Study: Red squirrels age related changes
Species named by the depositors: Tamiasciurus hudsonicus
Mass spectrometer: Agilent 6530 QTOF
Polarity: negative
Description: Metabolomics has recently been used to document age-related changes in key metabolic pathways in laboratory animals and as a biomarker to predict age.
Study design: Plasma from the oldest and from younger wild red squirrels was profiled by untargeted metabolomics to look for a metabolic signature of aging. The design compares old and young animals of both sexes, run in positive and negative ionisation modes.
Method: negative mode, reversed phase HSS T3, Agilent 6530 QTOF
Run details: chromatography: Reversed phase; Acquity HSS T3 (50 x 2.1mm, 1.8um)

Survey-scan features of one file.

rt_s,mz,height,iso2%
994,397.205,2.2e3,-
995,393.192,3.1e3,-
995,624.335,1.6e3,-
995,351.217,1.9e3,-
995,381.157,1.6e3,-
996,253.143,2.5e3,-
996,361.179,2.3e3,40
996,353.233,2.2e3,-
997,427.203,1.9e3,-
998,464.302,1.6e3,-
999,269.837,1.5e3,-
999,415.213,1.5e3,-
999,242.944,1.5e3,-
1000,293.139,1.0e4,-
1000,367.156,1.9e3,-
1001,331.176,1.0e4,4
1001,398.937,3.8e3,-
1002,297.125,2.3e3,-
1002,294.143,2.2e3,-
1002,242.947,1.6e3,-
1002,253.138,1.4e3,-
1003,229.144,6.8e3,-
1003,371.191,5.0e3,12
1003,211.134,1.5e3,-
1004,134.891,1.7e3,-
1005,239.128,2.1e3,-
1007,241.144,1.1e4,-
1007,183.139,7.7e3,-
1007,144.925,1.6e3,-
1009,190.928,2.3e3,-
1010,345.226,1.6e3,-
1011,242.947,1.7e3,-
1013,369.227,6.4e3,-
1013,205.839,4.8e3,-
1013,102.956,2.1e3,-
1013,741.372,1.6e3,-
1013,253.142,1.5e3,-
1015,297.125,2.0e3,-
1017,329.233,5.8e3,-
1017,464.301,4.2e3,-
1018,174.956,7.3e3,-
1018,164.926,2.2e3,-
1018,624.339,2.1e3,-
1019,295.131,1.9e3,-
1021,221.946,2.8e3,-
1021,511.256,1.6e3,-
1023,134.865,1.8e3,-
1025,327.098,3.3e3,-
1026,353.232,2.7e3,-
1027,242.945,1.5e3,-
1027,239.128,4.0e3,-
1027,217.865,1.6e3,-
1028,367.160,6.8e3,-
1029,351.218,6.2e3,-
1030,253.144,1.9e3,-
1034,265.852,1.7e3,-
1035,241.144,3.0e3,-
1035,525.269,1.5e3,-
1038,469.227,2.0e3,-
1039,351.218,7.7e3,-
1039,498.289,1.5e3,-
1040,505.152,1.6e3,-
1040,437.162,9.6e3,9
1040,427.134,3.6e3,38
1041,217.865,1.7e3,-
1041,347.188,1.6e3,-
1042,255.085,2.4e3,-
1042,209.834,1.6e3,-
1043,955.972,7.5e3,36
1043,269.839,1.8e3,-
1044,242.948,1.5e3,-
1045,271.835,1.5e3,-
1048,309.171,1.0e4,-
1048,622.322,1.9e3,-
1050,465.193,4.4e3,-
1050,455.165,1.6e3,-
1052,467.261,1.6e3,-
1053,227.129,3.1e3,-
1054,329.153,2.0e3,-
1054,471.243,1.7e3,-
1055,361.165,3.0e3,-
1055,955.972,9.2e3,36
1055,353.232,2.6e3,-
1056,613.359,2.0e3,-
1057,248.961,1.6e3,-
1058,515.286,2.8e3,-
1059,242.946,1.8e3,-
1060,351.218,6.2e3,-
1060,541.338,2.1e3,-
1061,417.213,5.1e3,25
1061,387.191,3.2e3,48
1062,365.210,5.1e3,49
1062,387.195,2.7e3,56
1062,454.100,2.5e3,60
1063,201.149,2.9e3,-
1063,333.207,1.7e3,-
1064,227.129,8.8e3,-
1064,467.264,1.8e3,-
1065,279.124,5.4e3,-
1065,349.202,2.4e3,-
